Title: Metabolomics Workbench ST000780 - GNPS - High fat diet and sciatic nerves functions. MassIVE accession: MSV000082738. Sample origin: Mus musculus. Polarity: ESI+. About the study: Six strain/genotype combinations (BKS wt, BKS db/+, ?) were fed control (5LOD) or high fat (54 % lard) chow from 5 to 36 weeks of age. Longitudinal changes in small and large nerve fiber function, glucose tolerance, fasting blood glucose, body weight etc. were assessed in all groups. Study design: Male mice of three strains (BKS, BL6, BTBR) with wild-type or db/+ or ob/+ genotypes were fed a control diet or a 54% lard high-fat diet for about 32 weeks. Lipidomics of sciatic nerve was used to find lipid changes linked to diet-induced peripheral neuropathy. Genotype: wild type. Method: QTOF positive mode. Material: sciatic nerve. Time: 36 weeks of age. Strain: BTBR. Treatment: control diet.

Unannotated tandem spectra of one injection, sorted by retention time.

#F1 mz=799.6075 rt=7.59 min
{184.0735, 999}
{764.6373, 792}
{782.6462, 578}
{788.6150, 485}
{602.5847, 302}
{781.6404, 216}
{262.2533, 132}
{584.5742, 95}
{658.5783, 87}
{751.5223, 73}
{619.5831, 66}
{601.5739, 50}
{627.5292, 47}
{620.5963, 42}

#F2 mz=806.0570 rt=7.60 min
{184.0728, 999}
{747.6115, 842}
{414.3064, 809}
{413.3066, 521}
{664.5724, 398}
{788.6174, 369}
{392.2891, 359}
{393.2993, 266}
{748.6249, 142}
{789.6119, 121}
{294.3125, 115}
{415.3139, 108}
{746.6121, 99}
{307.3085, 87}

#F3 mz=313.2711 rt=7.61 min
{313.2719, 999}
{149.0232, 218}
{91.0545, 165}
{205.0831, 102}
{257.2464, 40}
{71.0872, 31}
{57.0355, 28}
{296.2241, 28}
{296.2417, 23}
{95.0829, 23}
{55.0559, 19}
{257.2529, 19}
{85.1026, 18}
{57.0804, 17}

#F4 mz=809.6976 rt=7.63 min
{791.6563, 999}
{629.6051, 427}
{611.5948, 141}
{262.2532, 109}
{628.6005, 73}
{264.2689, 68}
{263.2563, 68}
{647.6161, 61}
{265.2717, 45}

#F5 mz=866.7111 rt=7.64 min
{866.7158, 999}
{790.6537, 165}
{628.6000, 76}
{808.6644, 50}
{262.0522, 25}
{184.0732, 25}
{59.0627, 22}
{681.5807, 22}
{610.5914, 21}
{262.2520, 14}
{646.6206, 13}
{808.5901, 11}
{264.2690, 8}
{185.0751, 6}

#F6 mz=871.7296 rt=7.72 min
{813.6797, 999}
{871.7219, 379}
{184.0736, 168}
{686.6129, 103}

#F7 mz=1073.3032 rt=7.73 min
{1073.3010, 999}
{355.0668, 116}
{371.1024, 103}
{1038.2681, 89}
{445.1179, 61}
{446.1195, 53}
{356.0710, 53}
{372.1042, 50}
{429.0881, 49}
{504.1035, 43}
{281.0524, 42}
{503.1080, 30}
{430.0822, 27}
{341.0168, 25}

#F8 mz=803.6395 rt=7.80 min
{803.6385, 999}
{785.6586, 472}
{184.0736, 166}
{623.6069, 100}
{605.5961, 92}
{604.5919, 50}
{622.6014, 44}
{603.5881, 42}
{265.2718, 41}
{621.5988, 40}
{264.2693, 36}
{602.5894, 27}
{185.0760, 25}
{783.6537, 20}

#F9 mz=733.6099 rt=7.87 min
{592.5703, 999}
{340.2930, 524}
{341.2952, 504}
{393.2953, 252}
{339.2893, 246}
{394.2973, 244}
{342.2978, 242}
{395.3017, 119}
{591.5666, 117}
{392.2923, 107}
{590.5583, 70}
{464.3037, 43}
{715.5744, 41}
{308.3015, 34}

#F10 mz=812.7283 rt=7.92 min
{794.6724, 999}
{632.6236, 524}
{631.6213, 198}
{614.6143, 193}
{264.2699, 157}
{265.2732, 148}
{630.6179, 97}
{650.6343, 83}
{613.6116, 67}
{266.2766, 61}
{612.6078, 37}
{616.6290, 36}
{792.6674, 36}
{793.6732, 33}

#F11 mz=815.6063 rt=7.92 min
{184.0743, 999}
{185.0773, 399}
{186.0788, 153}
{797.6768, 134}
{813.0621, 66}
{125.0008, 36}

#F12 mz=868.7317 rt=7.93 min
{868.7290, 999}
{792.6694, 465}
{630.6166, 211}
{810.6786, 136}
{59.0637, 57}
{612.6056, 56}
{264.2694, 54}
{648.6274, 34}
{865.9459, 21}

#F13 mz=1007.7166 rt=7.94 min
{813.6819, 999}
{1007.7095, 197}
{184.0741, 130}

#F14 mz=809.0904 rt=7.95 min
{628.6015, 999}
{262.2524, 642}
{626.5849, 261}
{630.6129, 249}
{646.6190, 233}
{750.5856, 220}
{792.6686, 168}
{790.6475, 148}
{647.6151, 119}
{250.2521, 103}
{264.2682, 98}
{629.5939, 98}
{631.6204, 85}
{416.3258, 80}

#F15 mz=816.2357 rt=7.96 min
{184.0740, 999}
{185.0772, 295}
{186.0783, 117}
{797.6745, 95}
{798.6736, 35}
{125.0004, 32}

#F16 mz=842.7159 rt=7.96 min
{842.7164, 999}
{766.6527, 235}
{604.6004, 101}
{784.6646, 61}
{59.0631, 31}
{264.2685, 28}
{586.5928, 22}
{622.6122, 15}
{824.6820, 12}
{184.0736, 7}

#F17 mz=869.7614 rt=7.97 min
{793.6725, 999}
{631.6196, 396}
{811.6792, 314}
{59.0633, 131}
{613.6105, 93}
{630.6174, 89}
{264.2685, 81}
{792.6690, 77}
{649.6327, 57}
{265.2722, 44}
{834.6766, 32}
{866.9598, 31}

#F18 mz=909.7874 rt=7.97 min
{792.6689, 999}
{810.6750, 571}
{909.7792, 567}
{630.6173, 370}
{612.6071, 111}
{264.2690, 103}
{648.6276, 51}
{491.3600, 49}
{490.3568, 44}
{849.6286, 42}

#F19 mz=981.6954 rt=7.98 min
{787.6652, 999}
{981.6953, 213}
{184.0738, 139}

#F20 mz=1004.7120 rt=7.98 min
{1004.7054, 999}
{792.6698, 430}
{195.0369, 284}
{810.6779, 204}
{630.6179, 146}
{612.6053, 39}
{264.2700, 32}
{648.6306, 30}
{116.9682, 20}

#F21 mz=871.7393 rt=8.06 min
{813.6804, 999}
{871.7430, 516}
{184.0736, 187}
{692.6535, 40}
{651.6430, 39}
{854.7022, 34}

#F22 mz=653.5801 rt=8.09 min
{548.4752, 999}
{382.3040, 993}
{381.2979, 748}
{59.0628, 369}
{635.6293, 316}
{576.5060, 243}
{380.2868, 217}
{356.2867, 199}
{379.2826, 173}
{354.2686, 151}
{408.3180, 151}
{407.3167, 143}
{355.2835, 140}
{547.4781, 119}

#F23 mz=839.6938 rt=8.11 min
{839.6860, 999}
{195.0364, 253}
{184.0733, 191}
{780.5587, 98}
{656.5607, 55}
{821.6980, 14}
{634.5831, 13}
{116.9688, 11}
{835.6797, 9}
{779.5510, 8}

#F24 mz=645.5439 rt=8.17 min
{645.5418, 999}
{341.3047, 236}
{287.2352, 186}
{269.2245, 72}
{627.5287, 65}
{361.2726, 53}
{203.1787, 32}
{259.2415, 17}
{189.1628, 15}
{643.4723, 11}
{362.2768, 11}
{245.2253, 10}
{185.1335, 8}
{175.1477, 8}

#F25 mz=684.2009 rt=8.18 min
{684.2004, 999}
{429.0874, 265}
{341.0165, 177}
{355.0676, 112}
{221.0838, 52}
{400.9783, 36}
{207.0316, 33}
{281.0502, 30}
{266.9969, 18}
{147.0643, 16}
{73.0483, 14}
{415.0246, 12}
{489.0645, 12}
{445.1140, 10}

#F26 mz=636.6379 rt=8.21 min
{618.6151, 999}
{636.6298, 649}
{264.2690, 505}
{59.0631, 91}
{600.6000, 84}
{282.2837, 66}
{252.2684, 64}
{517.4636, 48}
{381.3293, 47}
{600.6187, 47}
{588.5991, 31}

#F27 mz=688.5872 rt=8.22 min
{688.5829, 999}
{671.5575, 503}
{341.3046, 380}
{653.5442, 280}
{387.2879, 251}
{367.3203, 134}
{313.2520, 81}
{295.2404, 38}
{361.2719, 36}
{287.2372, 28}
{201.1659, 27}
{215.1818, 26}
{159.1195, 17}
{203.1773, 17}

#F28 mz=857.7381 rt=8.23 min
{857.7349, 999}
{781.6739, 151}
{839.7081, 140}
{660.6071, 92}
{822.6822, 91}
{619.6211, 51}
{840.6833, 47}
{677.6504, 39}
{799.6770, 37}
{659.6430, 35}
{642.6242, 33}
{840.7187, 30}
{264.2690, 26}
{678.6158, 24}

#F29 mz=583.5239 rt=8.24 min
{565.5164, 999}
{195.0359, 258}
{327.2836, 114}
{313.2812, 64}
{116.9660, 44}
{241.2794, 42}

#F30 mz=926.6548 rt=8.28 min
{926.6582, 999}
{868.6749, 770}
{508.3657, 238}
{866.6387, 160}
{448.3445, 122}
{184.0734, 69}

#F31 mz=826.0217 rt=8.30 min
{807.6884, 999}
{645.6353, 422}
{262.2524, 123}
{627.6253, 120}
{263.2562, 79}
{644.6310, 54}
{663.6526, 46}

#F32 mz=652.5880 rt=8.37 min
{634.6365, 999}
{617.5475, 716}
{652.5968, 544}
{265.2725, 189}
{339.2903, 185}
{353.3031, 176}
{264.2683, 147}
{355.3222, 113}
{616.6307, 73}
{337.2735, 67}
{266.2748, 55}
{351.2885, 54}
{365.3077, 49}
{341.3088, 45}

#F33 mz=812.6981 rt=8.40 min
{794.6783, 999}
{632.6263, 841}
{614.6167, 433}
{264.2673, 239}
{812.6886, 185}
{650.6382, 178}
{616.6341, 136}
{602.6197, 125}
{796.5295, 95}
{282.2784, 91}
{252.2680, 71}
{796.7483, 70}
{796.9596, 66}
{368.3878, 58}

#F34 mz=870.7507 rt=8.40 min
{870.7414, 999}
{794.6825, 739}
{632.6309, 339}
{812.6938, 225}
{614.6210, 95}
{59.0632, 89}
{264.2681, 88}
{650.6399, 57}
{867.9490, 38}

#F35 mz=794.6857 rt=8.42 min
{794.6807, 999}
{264.2682, 200}
{614.6213, 197}
{632.6316, 110}
{616.6368, 63}
{282.2787, 34}
{252.2679, 31}
{602.6201, 31}
{792.1382, 27}
{368.3877, 19}
{444.3295, 11}
{521.3795, 6}

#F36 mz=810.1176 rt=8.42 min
{421.3629, 999}
{792.6704, 958}
{264.2693, 779}
{794.6835, 526}
{630.6171, 469}
{419.3500, 432}
{632.6232, 390}
{390.2755, 351}
{669.6083, 350}
{614.6248, 309}
{392.2945, 212}
{418.3417, 210}
{282.2804, 202}
{252.2693, 182}

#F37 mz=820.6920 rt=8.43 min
{521.3821, 999}
{523.3973, 766}
{601.5168, 741}
{771.6095, 200}
{264.2671, 78}
{640.6359, 62}
{803.6359, 59}
{762.5861, 40}
{489.3524, 34}
{185.1168, 32}
{184.0734, 30}

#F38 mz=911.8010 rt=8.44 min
{794.6830, 999}
{812.6945, 515}
{911.7968, 491}
{632.6302, 373}
{264.2681, 113}
{493.3740, 101}
{614.6171, 100}
{492.3697, 87}
{851.6477, 65}
{650.6403, 59}

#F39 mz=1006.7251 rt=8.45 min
{1006.7205, 999}
{794.6826, 483}
{195.0358, 291}
{812.6950, 220}
{632.6317, 156}
{264.2672, 34}
{614.6201, 31}
{650.6406, 24}
{116.9682, 19}

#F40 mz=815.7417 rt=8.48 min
{184.0731, 999}
{797.6893, 457}
{653.6613, 190}
{635.6479, 173}
{813.0838, 128}
{125.0000, 88}
{184.9632, 70}
{634.6408, 46}
{184.8506, 39}
{185.0701, 39}
{185.1687, 37}
{86.0977, 35}
{264.2683, 31}
{652.6555, 31}

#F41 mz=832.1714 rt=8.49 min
{184.0731, 999}
{814.7091, 160}
{652.6562, 153}
{185.0756, 140}
{832.1702, 131}
{634.6456, 123}
{690.6387, 111}
{796.6977, 91}
{651.6469, 70}
{669.6509, 63}
{815.7061, 58}
{635.6504, 51}
{653.6643, 41}

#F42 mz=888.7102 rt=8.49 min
{830.6601, 999}
{888.7124, 350}
{184.0726, 112}
{703.6525, 59}

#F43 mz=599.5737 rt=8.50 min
{581.5394, 999}
{564.5404, 671}
{582.5565, 367}
{314.2784, 275}
{313.2755, 242}
{340.2925, 116}
{339.2899, 76}
{342.3093, 69}
{599.5825, 55}
{341.3055, 41}
{343.3103, 32}

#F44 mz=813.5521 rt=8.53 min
{795.6865, 999}
{633.6356, 429}
{184.0741, 272}
{264.2697, 162}
{615.6257, 142}
{265.2725, 104}
{632.6328, 84}
{651.6456, 66}

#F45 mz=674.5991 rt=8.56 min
{657.5782, 999}
{674.5892, 630}
{389.3035, 356}
{639.5773, 222}
{656.6345, 135}
{264.2707, 115}
{315.2684, 113}
{297.2642, 82}
{388.2870, 74}
{639.5543, 69}
{387.2952, 63}
{391.3188, 56}
{431.3190, 45}
{312.2475, 43}

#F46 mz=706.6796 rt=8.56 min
{573.4878, 999}
{435.3456, 860}
{706.6786, 788}
{409.3310, 703}
{59.0632, 142}
{689.5667, 112}
{407.3143, 94}
{601.5135, 89}
{184.0724, 57}
{630.6138, 55}
{451.3744, 52}
{263.2367, 49}
{463.3823, 31}

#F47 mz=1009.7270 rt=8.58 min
{815.6988, 999}
{1009.7273, 249}
{184.0738, 139}

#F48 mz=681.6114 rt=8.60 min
{576.5049, 999}
{408.3185, 535}
{407.3156, 333}
{384.3192, 327}
{383.3165, 258}
{59.0634, 232}
{410.3346, 222}
{575.5006, 140}
{382.3040, 139}
{409.3328, 136}
{381.2979, 120}
{664.5536, 40}
{548.4762, 35}
{263.2393, 35}

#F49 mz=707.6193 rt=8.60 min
{410.3333, 999}
{574.4897, 983}
{602.5214, 960}
{409.3325, 681}
{436.3487, 667}
{408.3193, 648}
{407.3147, 504}
{435.3483, 436}
{690.5738, 280}
{573.4825, 153}
{601.5174, 140}
{59.0639, 101}
{263.2372, 61}
{264.2401, 60}

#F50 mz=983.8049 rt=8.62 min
{966.7841, 999}
{282.2799, 542}
{587.5391, 350}
{308.2944, 318}
{789.6168, 199}
{983.8080, 169}
{561.5236, 165}
{700.5262, 100}
{280.2637, 53}
{589.5571, 41}
{726.5401, 39}
{789.6680, 36}
{184.0740, 33}

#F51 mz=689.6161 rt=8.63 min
{689.6153, 999}
{59.0633, 359}
{294.2951, 23}
{432.3047, 19}

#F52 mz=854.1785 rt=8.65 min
{845.6780, 999}
{844.6716, 823}
{846.6821, 455}
{184.0741, 289}
{837.6786, 240}
{712.6296, 187}
{815.6978, 165}
{713.6376, 124}
{854.1766, 81}
{778.5978, 37}
{841.7102, 31}

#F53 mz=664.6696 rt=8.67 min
{664.6702, 999}
{646.6509, 493}
{59.0633, 191}
{264.2689, 187}
{341.3065, 124}
{647.5547, 112}
{629.5521, 92}
{342.3023, 40}
{343.3049, 31}
{629.5095, 31}
{628.6329, 30}
{606.6221, 27}
{496.2804, 26}
{289.2517, 25}

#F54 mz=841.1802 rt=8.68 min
{837.6802, 999}
{815.6992, 585}
{184.0736, 391}
{778.6024, 241}
{841.1815, 210}
{807.5922, 99}
{654.6155, 92}
{683.5917, 55}
{781.6317, 49}
{838.6880, 43}
{678.6659, 41}
{660.6666, 38}
{836.6645, 32}
{816.7164, 31}

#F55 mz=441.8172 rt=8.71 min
{321.2099, 999}
{441.8169, 309}
{379.2884, 181}
{293.1798, 142}
{339.2170, 103}
{86.0968, 46}
{163.0116, 45}
{367.3582, 38}
{322.2070, 31}

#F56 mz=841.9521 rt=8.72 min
{184.0734, 999}
{838.6784, 462}
{837.6808, 300}
{816.6979, 218}
{839.6965, 204}
{815.6960, 149}
{817.7018, 93}
{823.7194, 86}
{679.6799, 78}
{778.6077, 72}
{661.6675, 66}
{779.6099, 59}
{655.6192, 41}
{782.6227, 40}

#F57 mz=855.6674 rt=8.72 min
{844.6769, 999}
{855.6664, 287}
{184.0733, 172}
{807.5842, 157}
{683.5947, 91}
{845.6824, 62}
{714.6440, 48}

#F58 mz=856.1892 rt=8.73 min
{844.6769, 999}
{845.6805, 932}
{184.0734, 255}
{807.5855, 143}
{838.7111, 116}
{808.5891, 110}
{683.5913, 90}
{684.5953, 65}
{676.6588, 39}
{658.6481, 39}

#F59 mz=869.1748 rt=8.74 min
{866.6564, 999}
{867.6597, 911}
{844.6770, 851}
{845.6787, 824}
{184.0730, 467}
{869.1772, 358}
{809.5939, 166}
{807.5895, 146}
{808.5873, 116}
{683.5919, 110}
{685.5984, 108}
{833.6047, 99}
{684.5942, 92}
{834.6038, 76}

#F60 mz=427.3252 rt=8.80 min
{427.3269, 999}
{418.3171, 188}
{179.0009, 131}
{232.9891, 126}
{162.9458, 124}
{264.2718, 95}
{222.0241, 74}
{261.0775, 59}
{164.9906, 45}
{247.0598, 40}
{406.3458, 34}
{289.9274, 29}
{118.9197, 28}
{263.0112, 27}

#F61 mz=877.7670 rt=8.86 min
{819.6678, 999}
{253.0904, 886}
{692.6454, 523}
{578.5301, 390}
{577.5212, 279}
{578.5124, 258}
{604.5469, 242}
{842.7056, 237}
{818.6509, 213}
{842.7457, 206}
{860.7284, 204}
{184.0722, 187}
{59.0633, 148}
{580.4805, 137}

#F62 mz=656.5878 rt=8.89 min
{383.3144, 999}
{656.5807, 997}
{551.5013, 558}
{355.2841, 88}
{411.3452, 63}
{523.4664, 47}
{579.5308, 38}
{369.3004, 38}
{239.2361, 35}

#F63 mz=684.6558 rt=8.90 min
{59.0628, 999}
{579.5242, 937}
{410.3331, 700}
{411.3366, 672}
{607.5634, 413}
{384.3186, 382}
{551.4924, 302}
{385.3203, 280}
{409.3310, 273}
{578.5200, 220}
{383.3141, 182}
{550.4904, 113}
{413.3516, 102}
{412.3493, 96}

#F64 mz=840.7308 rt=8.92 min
{822.7139, 999}
{660.6613, 386}
{264.2675, 200}
{642.6505, 128}
{678.6708, 52}

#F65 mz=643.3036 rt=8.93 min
{608.5652, 999}
{341.3045, 429}
{607.5629, 371}
{342.3083, 340}
{610.1840, 76}
{626.5781, 50}
{606.6209, 36}
{267.2685, 35}
{609.6010, 35}

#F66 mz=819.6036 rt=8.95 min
{195.0363, 999}
{819.6079, 173}
{116.9684, 48}
{184.0735, 35}

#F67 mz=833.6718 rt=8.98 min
{833.6731, 999}
{692.6533, 967}
{690.6450, 193}
{691.6503, 192}
{184.0734, 39}

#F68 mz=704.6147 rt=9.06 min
{449.4005, 999}
{585.5223, 959}
{381.3361, 680}
{489.4343, 548}
{340.2918, 504}
{184.0759, 485}
{475.3837, 423}
{419.2532, 377}
{365.2681, 326}
{341.2965, 213}
{563.5433, 212}
{687.5922, 205}
{687.6205, 205}
{366.2692, 192}

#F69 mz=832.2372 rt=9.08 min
{690.6480, 999}
{691.6514, 670}
{832.2393, 234}
{689.6445, 99}
{355.0701, 53}
{184.0735, 48}

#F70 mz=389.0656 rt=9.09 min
{195.0364, 999}
{116.9682, 292}
{371.0543, 182}
{389.0657, 49}
{134.9783, 42}

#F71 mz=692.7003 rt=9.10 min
{692.7026, 999}
{577.5125, 164}
{59.0630, 152}
{437.3941, 36}
{634.6528, 33}
{573.5219, 20}
{616.6483, 14}
{503.4413, 14}
{647.4450, 13}
{489.4254, 12}
{675.4903, 10}
{463.3718, 9}
{675.5930, 9}
{505.4579, 7}

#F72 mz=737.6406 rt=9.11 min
{737.6346, 999}
{59.0624, 164}
{702.5803, 51}
{603.5324, 23}
{437.3521, 20}
{432.2924, 17}
{677.5177, 13}
{431.2799, 13}
{720.5698, 12}
{720.6009, 12}
{578.5052, 11}
{337.2298, 10}
{178.9995, 10}
{577.5098, 10}

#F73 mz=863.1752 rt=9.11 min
{863.1777, 999}
{853.6437, 692}
{852.6357, 619}
{844.6752, 473}
{858.6914, 458}
{859.6944, 449}
{845.6836, 445}
{184.0720, 380}
{589.4800, 296}
{549.4872, 280}
{591.4877, 265}
{575.5035, 255}
{563.4620, 193}
{827.7050, 182}

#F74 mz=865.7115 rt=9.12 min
{576.5057, 999}
{830.7319, 593}
{575.5019, 466}
{548.4733, 347}
{848.7408, 276}
{574.4890, 207}
{547.4691, 189}
{550.4891, 115}
{573.4817, 94}
{549.4864, 73}
{812.7244, 46}
{578.5189, 44}
{806.6327, 44}
{682.6436, 34}

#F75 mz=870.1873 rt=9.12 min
{184.0735, 999}
{866.6521, 649}
{867.6619, 522}
{844.6774, 491}
{845.6804, 376}
{870.1849, 327}
{858.6906, 192}
{859.6939, 156}
{835.6122, 50}
{712.6248, 46}
{683.5901, 44}
{868.6685, 43}
{808.5983, 43}
{807.5831, 41}

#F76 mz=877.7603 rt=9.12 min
{873.7110, 999}
{859.6939, 807}
{872.7137, 498}
{184.0729, 497}
{874.7125, 497}
{842.7370, 485}
{858.6960, 460}
{860.7082, 441}
{185.0773, 124}
{823.5994, 118}
{822.5935, 116}
{836.6192, 110}
{504.3450, 109}
{576.5016, 96}

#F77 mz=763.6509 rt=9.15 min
{763.6414, 999}
{184.0708, 361}
{339.2870, 240}
{310.3117, 213}
{59.0623, 152}
{746.5611, 135}
{185.0774, 103}
{746.5975, 60}
{578.5125, 56}
{186.0764, 54}
{728.5399, 53}
{575.4988, 47}
{761.1351, 40}
{728.6061, 26}

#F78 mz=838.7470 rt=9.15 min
{549.4858, 999}
{547.4688, 443}
{838.7384, 382}
{803.7062, 187}
{821.7188, 161}
{551.5027, 104}
{521.4599, 81}
{779.6118, 76}
{577.5165, 70}
{575.5009, 69}
{565.4746, 54}
{523.4723, 45}
{761.5040, 38}
{655.6177, 36}

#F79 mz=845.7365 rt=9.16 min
{704.6608, 999}
{184.0734, 899}
{185.0759, 157}
{703.6523, 60}
{842.9739, 48}
{660.5997, 38}

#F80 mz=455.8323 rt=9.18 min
{321.2089, 999}
{455.8322, 290}
{407.3206, 153}
{339.2197, 68}

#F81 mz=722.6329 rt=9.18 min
{722.6245, 999}
{423.3459, 658}
{603.5342, 457}
{421.3322, 66}
{425.3628, 64}
{589.5217, 44}
{705.5978, 32}
{549.4885, 28}
{265.2516, 27}
{617.5510, 22}
{521.4429, 21}

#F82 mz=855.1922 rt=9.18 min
{837.6840, 999}
{815.6916, 622}
{184.0730, 407}
{836.6596, 218}
{778.5967, 188}
{835.6642, 180}
{838.6884, 146}
{813.6870, 131}
{816.6448, 102}
{835.6060, 101}
{816.6975, 76}
{777.6008, 74}
{654.6083, 72}
{778.6265, 70}

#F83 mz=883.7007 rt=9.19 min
{872.7081, 999}
{883.6985, 152}
{835.6168, 137}
{184.0732, 118}
{711.6251, 76}
{873.7128, 55}

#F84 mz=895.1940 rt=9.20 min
{835.6174, 999}
{711.6246, 785}
{895.1905, 553}
{836.6205, 519}
{712.6280, 305}
{689.6422, 254}
{146.9815, 119}
{690.6460, 87}
{873.7170, 39}
{184.0741, 36}
{872.7189, 33}

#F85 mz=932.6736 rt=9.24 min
{874.7153, 999}
{873.7114, 129}
{184.0734, 67}
{932.6857, 30}

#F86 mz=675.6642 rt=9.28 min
{640.6235, 999}
{360.3506, 353}
{675.6589, 100}
{642.2850, 78}
{658.6374, 50}
{638.5770, 33}
{641.6907, 32}

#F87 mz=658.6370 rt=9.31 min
{640.6271, 999}
{360.3503, 150}
{658.6449, 102}

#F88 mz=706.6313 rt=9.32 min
{451.4114, 999}
{706.6313, 850}
{489.4280, 628}
{491.4457, 382}
{477.3924, 287}
{184.0717, 156}
{519.4747, 101}
{680.6345, 97}
{257.2110, 61}
{463.4238, 60}
{689.6336, 57}
{505.4558, 55}
{383.3485, 53}
{475.3783, 51}

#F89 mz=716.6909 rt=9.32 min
{716.6880, 999}
{59.0626, 315}
{515.4034, 30}
{339.2917, 23}
{378.2722, 10}

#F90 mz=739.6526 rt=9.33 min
{739.6536, 999}
{439.3690, 261}
{438.3643, 152}
{440.3669, 136}
{606.5414, 135}
{680.6161, 110}
{605.5469, 72}
{437.3568, 45}
{465.3876, 43}
{577.5124, 42}
{576.5040, 42}
{59.0635, 39}
{604.5508, 38}
{578.5071, 36}

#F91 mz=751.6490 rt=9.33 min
{751.6539, 999}
{59.0623, 172}
{691.5480, 117}
{480.4205, 89}
{479.4125, 69}
{351.2600, 66}
{708.4980, 42}
{547.4726, 42}
{323.2311, 39}
{548.4829, 32}
{520.4424, 22}
{708.5208, 21}
{495.4321, 18}
{691.5263, 16}
